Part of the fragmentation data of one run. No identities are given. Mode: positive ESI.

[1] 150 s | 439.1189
mz = { 134.0579,163.0716,177.0369,233.0728,297.0233,335.1037,340.1270,400.0819,418.0921,420.1540,430.1468,437.1974,437.2315,439.1242 };
RelativeIntensity = { 78,71,100,163,78,80,71,71,91,85,80,96,350,1000 };

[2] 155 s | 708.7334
mz = { 211.0738,225.0887,291.0952,309.1101,345.1310,364.1093,365.1345,367.1143,368.1173,373.1158,385.1267,536.1723,536.6710,537.1730 };
RelativeIntensity = { 86,42,21,47,45,64,188,1000,164,25,35,232,153,58 };

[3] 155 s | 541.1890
mz = { 135.0494,163.0749,181.0513,205.0479,211.0740,290.0262,311.1254,328.0928,329.0764,338.1115,343.1105,368.1079,480.1942,541.1895 };
RelativeIntensity = { 65,60,51,47,139,41,45,64,68,41,58,46,55,1000 };

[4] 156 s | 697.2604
mz = { 211.0749,326.0930,348.1081,353.0971,353.1373,354.1431,355.0939,364.1072,365.1369,367.1145,368.1161,521.6606,529.1805,536.1576 };
RelativeIntensity = { 84,65,88,61,418,176,67,64,136,1000,221,79,140,114 };

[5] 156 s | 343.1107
mz = { 163.0753,165.0687,181.0624,183.0810,202.0780,207.0794,211.0746,212.0783,225.0913,245.0936,253.0866,263.1042,291.1029,309.1108 };
RelativeIntensity = { 240,125,94,100,66,72,1000,165,343,188,66,173,208,372 };

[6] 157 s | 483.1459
mz = { 135.0476,181.0488,185.0445,303.1116,329.0811,341.0716,343.1010,398.0409,421.1530,423.1297,437.1344,481.1638,481.2586,483.1493 };
RelativeIntensity = { 16,56,38,18,55,27,28,17,35,44,21,103,80,1000 };

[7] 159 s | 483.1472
mz = { 121.0323,177.0517,185.0885,221.0745,233.0889,265.0755,287.0655,329.0884,339.0348,358.1431,421.1510,459.0308,481.1743,483.1464 };
RelativeIntensity = { 39,45,38,44,48,45,48,99,44,41,86,42,52,1000 };

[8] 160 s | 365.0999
mz = { 123.0486,195.1279,211.0753,231.0567,241.0578,243.1067,250.0894,256.0719,297.0346,297.0763,301.1031,331.0830,337.7990,343.0544 };
RelativeIntensity = { 556,537,537,611,537,1000,593,574,500,648,519,797,741,519 };

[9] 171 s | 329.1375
mz = { 199.0755,223.0746,225.0553,227.0699,241.0846,249.0912,255.1003,267.1007,285.1136,293.1166,311.0935,311.1271,312.1282,329.1347 };
RelativeIntensity = { 292,446,310,296,778,146,216,338,269,484,150,1000,161,559 };

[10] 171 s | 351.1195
mz = { 134.1031,149.0611,188.0640,205.0499,225.0262,233.0794,241.0860,283.0367,298.0023,316.0671,328.0817,332.6855,341.0685,351.1237 };
RelativeIntensity = { 54,59,69,57,66,137,64,64,78,78,69,76,64,1000 };

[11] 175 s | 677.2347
mz = { 211.0756,291.1020,337.0937,346.0950,347.1009,348.1098,349.1037,350.1069,351.1186,352.1226,365.1352,510.1633,510.6653,511.1650 };
RelativeIntensity = { 24,26,23,25,41,45,1000,197,476,86,84,56,74,39 };

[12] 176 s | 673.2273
mz = { 181.0488,311.1272,327.1213,343.1059,346.0956,347.1045,349.1034,350.1074,351.1198,509.1573,509.6572,510.1607,510.6660,511.1713 };
RelativeIntensity = { 574,161,105,162,190,121,1000,141,377,423,161,310,123,98 };

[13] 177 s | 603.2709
mz = { 121.0621,211.0756,227.0589,245.0658,246.0752,261.1067,263.0814,313.1366,337.1005,346.0927,365.1349,415.1656,416.1673,510.1463 };
RelativeIntensity = { 107,105,203,337,118,76,640,92,201,89,174,1000,198,87 };

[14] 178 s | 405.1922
mz = { 145.0614,149.0598,167.0689,193.0866,199.0756,203.0721,209.0870,224.0845,287.0651,301.8189,387.2083,399.7154,403.1387,405.1958 };
RelativeIntensity = { 103,153,1000,140,96,100,156,96,96,120,123,103,243,501 };

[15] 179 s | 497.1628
mz = { 105.0357,123.0466,213.0732,259.0948,281.1464,318.1157,335.1783,357.1122,358.1122,367.1016,371.1445,437.1337,438.1413,497.1610 };
RelativeIntensity = { 38,33,34,33,35,31,40,99,45,30,44,33,42,1000 };

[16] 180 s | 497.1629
mz = { 107.0495,133.0661,153.0502,187.1128,191.9975,255.1061,281.1546,297.1649,334.0951,341.1040,357.1108,383.1486,477.2566,497.1644 };
RelativeIntensity = { 102,167,70,106,66,52,57,73,62,56,69,80,62,1000 };

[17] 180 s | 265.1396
mz = { 165.0405,172.0496,172.9541,173.0871,180.0489,180.0764,202.0614,205.0613,205.1006,211.0689,217.0627,243.0197,249.1108,265.1403 };
RelativeIntensity = { 104,124,111,138,128,141,107,87,117,128,87,104,218,1000 };

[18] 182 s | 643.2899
mz = { 211.0750,212.0779,225.0908,251.1060,253.0855,269.1168,275.1063,279.1374,293.1161,297.1480,311.1273,312.1307,329.1378,330.1411 };
RelativeIntensity = { 1000,148,113,87,234,75,64,122,134,121,697,141,433,90 };

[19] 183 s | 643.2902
mz = { 183.0804,211.0750,212.0784,225.0902,251.1058,253.0854,269.1165,279.1373,293.1169,297.1475,311.1272,312.1306,329.1379,330.1413 };
RelativeIntensity = { 58,1000,147,114,94,235,79,112,138,141,756,156,481,102 };

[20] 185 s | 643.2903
mz = { 211.0748,212.0783,225.0907,251.1066,253.0868,269.1170,275.1075,279.1372,293.1178,297.1470,311.1280,312.1311,329.1376,330.1406 };
RelativeIntensity = { 1000,158,135,106,225,73,93,135,159,142,692,147,477,108 };

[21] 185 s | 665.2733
mz = { 211.0735,337.1040,338.1110,339.1090,341.1119,348.1106,349.1040,351.1208,352.0766,352.1230,353.1325,505.1853,506.1888,512.1793 };
RelativeIntensity = { 169,993,173,49,56,59,65,1000,70,136,51,181,63,128 };

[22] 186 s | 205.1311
mz = { 124.0902,143.0225,152.0314,157.0090,159.0438,160.0149,161.0352,163.0306,178.1188,182.0390,186.0643,195.0670,202.0575,205.1326 };
RelativeIntensity = { 118,100,304,114,163,90,114,187,142,228,256,502,249,1000 };

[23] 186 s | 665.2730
mz = { 152.0309,211.0731,233.0762,271.0986,337.1039,348.1070,351.1194,352.1225,353.1415,357.1257,505.1808,506.1730,506.6910,512.1833 };
RelativeIntensity = { 78,131,78,72,464,93,1000,198,79,128,186,92,70,139 };

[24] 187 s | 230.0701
mz = { 105.0331,106.0374,149.0599,150.0626,160.9927,163.0267,179.0007,181.0394,197.0111,207.0538,212.1004,215.0215,225.0639,230.0696 };
RelativeIntensity = { 558,73,164,159,72,79,129,71,191,82,68,333,69,1000 };

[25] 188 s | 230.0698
mz = { 105.0333,106.0378,149.0596,150.0635,160.9921,163.0267,179.0004,181.0381,197.0120,207.0534,212.0980,215.0219,225.0625,230.0704 };
RelativeIntensity = { 648,66,234,190,53,91,108,73,268,53,41,388,75,1000 };

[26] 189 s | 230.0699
mz = { 100.9901,105.0331,106.0359,119.0015,149.0604,150.0609,160.9892,163.0251,178.9994,197.0125,207.0502,215.0220,225.0662,230.0705 };
RelativeIntensity = { 35,582,49,39,212,182,42,55,53,230,53,291,54,1000 };

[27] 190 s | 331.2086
mz = { 149.0585,165.0710,181.0665,211.0747,212.0793,225.0908,251.1038,253.0825,254.0914,275.1061,279.1393,311.1266,329.1942,331.2080 };
RelativeIntensity = { 373,96,67,388,88,75,89,86,116,143,148,198,171,1000 };

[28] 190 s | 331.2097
mz = { 105.0350,149.0591,150.0630,211.0730,212.0789,225.0918,226.0916,253.0865,254.0901,293.1124,311.1297,312.1353,329.1914,331.2082 };
RelativeIntensity = { 83,525,65,140,64,104,50,109,63,54,94,87,124,1000 };

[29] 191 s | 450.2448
mz = { 174.0749,209.0821,210.1157,222.0422,232.1339,233.0775,260.0639,292.0594,419.9299,439.2474,439.7807,447.7354,448.2375,450.2411 };
RelativeIntensity = { 78,65,57,59,59,207,62,78,57,71,60,89,111,1000 };

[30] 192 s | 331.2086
mz = { 105.0346,149.0598,150.0622,211.0765,212.0787,225.0905,253.0834,254.0818,275.1055,294.1257,311.1302,312.1316,329.1974,331.2095 };
RelativeIntensity = { 60,1000,107,344,140,131,143,46,55,43,125,69,55,826 };

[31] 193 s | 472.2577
mz = { 89.0583,133.0871,177.1068,188.1014,195.1023,210.1108,232.1309,233.0713,261.1156,461.2661,469.2525,469.7501,469.7912,472.2611 };
RelativeIntensity = { 71,90,56,49,80,55,68,55,99,127,42,71,60,1000 };

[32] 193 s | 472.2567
mz = { 133.0851,195.0978,196.1056,211.0729,233.0771,261.1082,263.1295,265.1386,277.0987,291.1205,309.1536,461.7812,469.7468,472.2617 };
RelativeIntensity = { 128,342,103,87,331,242,85,93,85,224,101,87,120,1000 };

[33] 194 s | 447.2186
mz = { 89.0618,93.0753,233.0804,234.0786,244.2537,252.9862,269.1965,288.0652,290.0792,296.1010,301.1290,313.0645,445.1437,447.2224 };
RelativeIntensity = { 72,88,164,138,60,68,60,82,60,64,96,60,82,1000 };

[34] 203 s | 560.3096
mz = { 89.0601,133.0852,144.0759,177.1145,210.1132,232.1313,254.1416,298.1517,549.3168,549.8312,557.3077,557.8352,558.3347,560.3092 };
RelativeIntensity = { 53,66,39,77,58,32,83,33,35,51,36,78,39,1000 };

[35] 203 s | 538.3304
mz = { 80.0539,89.0582,133.0843,177.1126,178.1175,211.0769,243.1464,263.1397,355.1036,359.0756,380.1341,498.4977,507.5008,534.7935 };
RelativeIntensity = { 118,233,1000,473,118,188,125,160,125,134,115,217,233,115 };

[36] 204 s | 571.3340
mz = { 87.0451,89.0599,90.0642,133.0854,177.1127,188.1052,208.1440,210.1139,232.1232,283.0662,298.1790,337.1023,365.1355,571.3332 };
RelativeIntensity = { 120,292,146,721,359,245,98,237,197,98,101,234,1000,274 };

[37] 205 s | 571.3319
mz = { 80.0550,89.0596,133.0843,144.0750,166.0912,177.1127,232.1282,252.1721,254.1389,255.1449,317.6821,337.1064,365.1320,571.3402 };
RelativeIntensity = { 102,1000,423,270,195,252,325,105,120,102,100,223,433,195 };

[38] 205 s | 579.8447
mz = { 89.0602,133.0857,144.0744,153.0878,166.0890,177.1096,210.1174,337.1030,338.1100,571.3288,571.8330,572.3380,577.3731,579.8449 };
RelativeIntensity = { 484,424,226,221,226,410,240,258,230,1000,364,327,203,364 };

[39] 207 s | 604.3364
mz = { 89.0555,123.0821,133.0871,144.0773,289.1047,290.1056,337.1049,593.3436,601.2062,601.2412,601.3199,601.8576,602.3672,604.3361 };
RelativeIntensity = { 55,31,47,41,147,39,97,128,42,35,43,155,122,1000 };

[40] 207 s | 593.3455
mz = { 89.0574,133.0842,166.0901,177.1110,188.1017,210.1153,265.1670,276.1512,343.1646,344.1653,466.2331,467.2373,591.2266,591.3175 };
RelativeIntensity = { 214,447,139,271,157,150,126,116,1000,208,243,142,128,671 };

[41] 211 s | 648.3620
mz = { 211.0824,335.1257,336.1248,337.1057,337.1398,338.1060,338.1458,339.1527,342.1246,353.1341,489.1905,645.8784,646.3884,648.3644 };
RelativeIntensity = { 29,272,63,1000,543,138,71,41,26,35,39,61,25,124 };

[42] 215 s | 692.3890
mz = { 298.1695,335.1203,337.1038,369.1130,379.1461,380.1558,455.2679,504.1578,539.6821,582.6003,599.0149,689.9062,690.4113,692.3957 };
RelativeIntensity = { 155,142,766,158,940,307,108,146,146,111,117,399,149,1000 };

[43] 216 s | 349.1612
mz = { 79.0548,81.0593,105.0362,155.0590,163.0762,179.0008,283.1248,284.2262,302.1152,329.0945,330.1280,345.9959,347.0966,349.1623 };
RelativeIntensity = { 27,27,29,35,38,72,30,39,34,32,30,33,102,1000 };

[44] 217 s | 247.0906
mz = { 105.0329,161.0641,165.0747,186.0094,197.0370,202.0479,203.0655,209.0884,214.0787,215.0163,220.0817,223.0231,224.0691,229.0897 };
RelativeIntensity = { 1000,560,520,580,680,540,600,480,920,860,580,520,780,580 };

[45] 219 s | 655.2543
mz = { 337.1041,338.1070,485.1700,501.1669,503.1829,519.1735,520.1897,521.1893,543.1855,583.2156,601.2245,619.2387,620.2294,637.2374 };
RelativeIntensity = { 1000,943,222,330,262,557,346,214,251,324,687,544,335,264 };

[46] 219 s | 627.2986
mz = { 249.0889,277.1205,278.1295,496.2014,513.2066,514.2148,531.2142,537.2429,538.2466,555.2489,556.2502,573.2637,574.2648,591.2756 };
RelativeIntensity = { 183,488,200,154,151,196,214,483,243,1000,232,797,268,431 };

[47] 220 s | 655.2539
mz = { 337.1040,338.1076,339.1073,415.1288,501.1745,519.1805,520.1742,565.2078,583.2070,601.2210,619.2439,620.2471,637.2489,655.2563 };
RelativeIntensity = { 983,1000,215,151,280,401,147,112,134,299,316,180,204,123 };

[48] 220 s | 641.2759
mz = { 275.1051,469.1787,470.1794,487.1887,488.1934,505.2031,506.2082,527.2223,569.2331,570.2435,587.2430,588.2527,605.2469,606.2518 };
RelativeIntensity = { 271,718,356,1000,318,467,232,428,765,307,862,284,481,196 };

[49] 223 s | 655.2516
mz = { 337.1051,337.1385,338.1062,338.1407,339.1118,485.1740,503.1837,522.2021,583.2117,584.2095,601.2228,602.2209,619.2257,637.2565 };
RelativeIntensity = { 1000,138,688,174,207,147,411,135,369,150,245,122,412,136 };

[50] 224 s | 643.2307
mz = { 211.0739,297.0426,315.0582,330.1019,331.1053,332.0981,333.1083,334.1135,337.1042,339.1105,367.0888,485.1614,485.6647,486.1657 };
RelativeIntensity = { 151,44,45,470,49,70,1000,191,54,34,37,303,251,92 };

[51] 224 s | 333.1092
mz = { 149.0595,150.0635,152.0274,193.0526,193.9964,211.0762,212.1266,212.2010,285.0926,297.0505,322.1155,331.1052,331.3009,333.1063 };
RelativeIntensity = { 721,116,70,66,48,104,63,443,53,51,73,264,213,1000 };

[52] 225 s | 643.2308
mz = { 211.0749,280.0741,315.0542,330.1021,331.1034,332.1005,333.1088,334.1127,335.1147,337.1078,367.0876,485.1638,485.6634,486.1664 };
RelativeIntensity = { 135,40,32,400,45,99,1000,201,34,52,42,374,247,115 };

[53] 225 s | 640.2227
mz = { 211.0740,212.0778,280.0734,311.1264,330.1008,331.1017,332.0985,333.1091,334.1123,337.0734,367.0879,485.1617,485.6648,486.1624 };
RelativeIntensity = { 209,56,45,252,532,60,76,1000,175,47,65,614,329,131 };

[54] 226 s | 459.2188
mz = { 107.0832,133.0773,137.0610,195.0849,233.0762,234.0797,249.1456,251.1576,290.1551,397.2104,400.6789,439.1733,445.1997,459.2222 };
RelativeIntensity = { 79,65,77,123,399,102,93,84,86,135,70,70,84,1000 };

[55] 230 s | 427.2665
mz = { 83.0508,153.0692,180.9926,194.1378,214.0636,328.9863,368.1880,383.0779,387.9620,389.1883,407.0357,407.1308,425.2155,427.2648 };
RelativeIntensity = { 62,99,67,77,67,79,62,125,108,70,67,72,236,1000 };

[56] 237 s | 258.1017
mz = { 105.0336,145.0682,160.9921,163.0748,164.0789,179.0020,191.0587,197.0128,197.0819,206.0858,209.0630,215.0219,255.0547,258.1009 };
RelativeIntensity = { 147,66,92,163,75,181,67,293,292,110,119,502,62,1000 };

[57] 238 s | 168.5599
mz = { 77.0380,105.0329,110.9757,112.9882,129.0233,133.0172,147.0288,147.9686,149.0109,151.0239,156.9967,157.0524,158.0325,166.0579 };
RelativeIntensity = { 82,1000,63,47,65,53,61,45,49,65,68,94,61,295 };

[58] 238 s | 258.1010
mz = { 105.0340,117.0905,160.9892,163.0745,164.0800,173.0451,179.0013,191.0551,197.0114,197.0847,206.0886,209.0692,215.0227,258.1001 };
RelativeIntensity = { 203,75,83,221,147,46,212,58,410,334,73,49,458,1000 };

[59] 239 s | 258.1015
mz = { 83.0113,105.0330,118.0904,163.0731,164.0767,173.0495,178.9979,197.0103,197.0910,206.0871,215.0226,217.0405,240.1297,258.1010 };
RelativeIntensity = { 83,306,97,238,224,89,281,300,93,286,458,122,87,1000 };

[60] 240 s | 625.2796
mz = { 487.1945,488.1975,529.1990,553.2362,554.2383,571.2435,572.2536,573.2592,587.2423,589.2612,590.2640,591.2729,607.2699,608.2725 };
RelativeIntensity = { 180,192,158,688,324,1000,308,299,155,341,194,193,302,163 };

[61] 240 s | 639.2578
mz = { 295.2327,445.1535,467.1554,485.1794,503.1853,527.1946,567.2164,585.2294,586.2322,603.2375,604.2352,621.2566,622.2473,623.2643 };
RelativeIntensity = { 206,320,233,455,563,315,735,1000,505,815,336,502,418,281 };

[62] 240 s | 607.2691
mz = { 199.1281,229.0749,235.0747,261.1012,287.1251,351.1831,365.1394,366.1371,367.1346,369.1953,387.2062,553.2443,554.2347,571.2409 };
RelativeIntensity = { 217,205,255,214,240,279,641,736,229,401,1000,225,252,220 };

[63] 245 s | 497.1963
mz = { 107.0483,235.1381,258.0230,259.0922,261.0609,261.1075,262.1127,263.1069,286.1267,377.1534,409.1912,437.1739,477.1292,497.2029 };
RelativeIntensity = { 30,32,39,51,33,1000,36,53,32,41,26,62,26,283 };

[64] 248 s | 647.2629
mz = { 173.9450,239.1324,297.0460,311.1415,331.7344,337.1055,338.1125,368.0846,445.0930,461.1434,531.1511,572.2846,591.2742,647.2656 };
RelativeIntensity = { 39,49,36,40,37,1000,89,37,33,34,43,38,33,679 };

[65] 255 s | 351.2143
mz = { 108.9431,144.0529,177.0500,193.1043,203.0252,230.1353,273.0470,287.0723,292.9669,314.1001,349.1513,349.1895,349.2332,351.2125 };
RelativeIntensity = { 62,37,45,37,64,37,45,64,45,39,64,105,53,1000 };

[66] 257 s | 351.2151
mz = { 107.0402,133.0675,150.0173,231.0919,233.0760,234.1466,247.0830,263.0470,273.1425,308.0880,332.2309,334.1387,349.1959,351.2124 };
RelativeIntensity = { 169,110,187,110,128,137,105,128,105,123,146,105,553,1000 };

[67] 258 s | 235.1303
mz = { 80.9367,110.0130,115.0801,147.0482,190.0679,195.0230,199.0511,201.1667,211.1090,213.9235,223.1013,228.9978,233.0826,235.1292 };
RelativeIntensity = { 461,348,337,236,337,360,281,247,337,191,270,225,585,1000 };

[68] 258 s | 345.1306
mz = { 127.1070,149.0592,163.0746,164.0779,189.1065,193.1259,201.0212,216.9805,265.0709,299.1526,311.1416,343.1681,343.2144,345.1279 };
RelativeIntensity = { 101,110,973,101,79,115,96,88,90,77,79,74,88,1000 };

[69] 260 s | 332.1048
mz = { 105.0350,122.0016,140.0136,149.0581,150.0670,151.0641,152.0361,158.9846,177.0272,195.0356,277.2173,288.0982,311.1023,332.1089 };
RelativeIntensity = { 176,79,464,880,74,93,63,53,332,100,62,65,56,1000 };

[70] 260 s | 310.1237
mz = { 82.9898,100.0213,116.0160,118.0335,166.9557,167.9561,179.9899,184.9691,197.9961,223.0184,254.0592,291.1923,293.2146,310.1195 };
RelativeIntensity = { 39,314,249,318,1000,53,50,81,55,65,182,40,69,217 };

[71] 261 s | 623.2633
mz = { 485.1729,503.1808,511.1931,529.1970,547.2139,551.2245,569.2339,570.2373,571.2453,587.2458,588.2521,589.2587,605.2476,607.2662 };
RelativeIntensity = { 360,557,340,208,269,204,1000,451,364,911,559,386,493,321 };

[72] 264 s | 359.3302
mz = { 163.0749,176.0284,177.1660,178.0629,240.2304,241.2407,247.8642,277.1006,282.1519,318.1391,321.1412,327.1514,356.1067,359.3279 };
RelativeIntensity = { 96,36,38,30,1000,100,31,30,30,90,30,38,30,373 };

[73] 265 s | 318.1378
mz = { 105.0312,119.0455,149.0601,150.0623,196.0739,197.1285,270.0941,288.0298,291.0476,298.2688,305.1406,316.1245,316.1557,318.1406 };
RelativeIntensity = { 197,125,1000,594,151,121,117,125,159,117,130,410,134,645 };

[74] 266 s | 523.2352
mz = { 149.0610,181.0489,197.0832,208.0699,211.0772,223.0741,225.0784,226.0862,233.0732,279.1355,280.1393,498.4994,507.4991,523.2281 };
RelativeIntensity = { 203,472,282,233,200,675,547,302,229,344,200,210,341,1000 };

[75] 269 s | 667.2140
mz = { 195.1047,263.1130,298.1849,337.0417,337.1049,338.1070,351.0852,353.0979,353.2344,354.1023,355.1005,389.1909,565.9234,665.2634 };
RelativeIntensity = { 34,29,41,26,557,74,25,1000,36,342,41,25,25,37 };

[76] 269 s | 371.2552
mz = { 83.0508,119.0837,135.0692,145.0967,185.1341,209.1338,223.0805,236.8644,265.1832,281.1996,314.2194,337.2672,353.2504,359.1402 };
RelativeIntensity = { 492,492,554,477,446,554,492,508,508,446,461,554,1000,539 };

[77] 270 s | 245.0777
mz = { 81.0740,105.0400,105.0697,121.0988,155.0924,176.0817,210.1079,215.0977,215.1203,224.1246,233.1308,242.1343,243.0873,245.0760 };
RelativeIntensity = { 49,61,60,48,47,47,47,66,114,502,1000,655,60,681 };

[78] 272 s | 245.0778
mz = { 124.0907,161.0884,193.0952,197.1061,200.0913,201.0782,215.1214,224.1250,225.1254,233.1291,236.8982,242.1367,243.1371,245.0764 };
RelativeIntensity = { 73,73,69,75,73,77,88,1000,67,619,83,731,159,668 };

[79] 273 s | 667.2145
mz = { 163.1096,227.1358,335.2159,337.1046,338.1108,339.1075,340.1154,353.0981,354.1024,511.6831,609.2554,610.2614,611.2455,665.3988 };
RelativeIntensity = { 31,57,71,1000,158,38,28,803,288,34,104,48,27,28 };

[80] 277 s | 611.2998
mz = { 194.0724,211.0748,227.0608,267.1329,425.2041,455.2162,489.2061,549.2300,557.2703,558.2718,575.2810,576.2853,593.2970,609.2590 };
RelativeIntensity = { 177,172,172,172,177,166,206,208,865,420,1000,530,194,501 };

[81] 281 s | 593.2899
mz = { 133.0640,223.0763,293.1184,395.2012,557.2697,558.2795,573.2578,575.2740,576.2816,577.2827,590.2429,591.2570,591.2859,593.2882 };
RelativeIntensity = { 139,152,145,139,721,310,149,1000,366,151,225,177,204,621 };

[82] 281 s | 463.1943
mz = { 142.0745,171.1167,223.0644,243.0880,244.0901,246.0465,262.1506,284.0940,337.2465,346.9971,347.1041,446.2431,460.2803,463.1940 };
RelativeIntensity = { 30,31,30,96,48,29,37,31,32,30,66,36,30,1000 };

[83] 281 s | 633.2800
mz = { 107.0482,179.1496,205.0077,247.9315,261.0994,321.2009,323.9071,337.1062,338.1241,349.1305,365.1349,404.4560,577.2841,633.2794 };
RelativeIntensity = { 66,70,66,66,70,92,70,374,78,74,224,94,80,1000 };

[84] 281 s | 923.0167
mz = { 247.9312,250.9103,319.9310,321.9281,431.9492,433.9392,453.9489,545.9520,565.9591,677.9764,678.9723,789.9902,790.9979,923.0120 };
RelativeIntensity = { 139,58,68,167,55,57,119,54,165,462,59,587,106,1000 };

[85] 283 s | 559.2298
mz = { 193.0839,215.0849,233.1537,239.1354,261.0925,278.0834,320.1324,323.1805,325.2472,337.1021,349.1581,399.2602,557.2557,559.2289 };
RelativeIntensity = { 69,66,98,71,103,73,256,80,66,204,71,80,89,1000 };

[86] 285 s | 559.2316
mz = { 239.1184,314.2290,321.1631,323.1863,325.1614,347.1583,394.7108,442.1782,455.0797,473.1443,486.1910,557.1712,557.2015,559.2289 };
RelativeIntensity = { 80,85,87,92,82,100,85,77,80,80,90,132,142,1000 };

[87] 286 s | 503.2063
mz = { 159.0419,167.0687,177.0557,192.0756,193.0831,195.0663,251.0770,253.0941,265.0831,265.1193,293.1156,473.1923,485.2068,503.2056 };
RelativeIntensity = { 104,230,168,243,115,139,98,107,119,141,439,151,220,1000 };

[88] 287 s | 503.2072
mz = { 149.0531,163.0402,195.0698,197.0822,207.0655,251.0680,265.1195,293.1144,307.1251,472.1779,473.1940,474.2073,485.1946,503.2077 };
RelativeIntensity = { 121,121,103,103,112,108,277,411,112,113,145,101,197,1000 };

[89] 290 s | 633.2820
mz = { 164.9418,202.1194,224.0714,264.0945,268.0199,321.0143,337.0980,411.0166,530.4247,549.0355,579.9775,593.1159,631.2614,633.2843 };
RelativeIntensity = { 30,40,28,30,28,31,44,42,30,33,34,32,82,1000 };

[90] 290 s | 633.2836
mz = { 207.0850,242.0965,293.0838,337.0998,347.2203,365.1368,471.8347,473.2375,514.8432,559.0127,577.2863,617.2657,631.2737,633.2849 };
RelativeIntensity = { 30,24,24,25,25,35,24,26,24,24,28,53,37,1000 };

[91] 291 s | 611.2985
mz = { 131.0490,211.0742,233.0965,234.0991,237.0892,277.1165,280.1518,453.2474,515.2205,557.2659,558.2704,575.2828,576.2877,593.2946 };
RelativeIntensity = { 207,181,176,197,176,179,192,306,171,1000,560,943,370,492 };

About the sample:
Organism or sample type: Homo sapiens
Instrument: maXis
This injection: material: feces
Project: Danone fermentation study
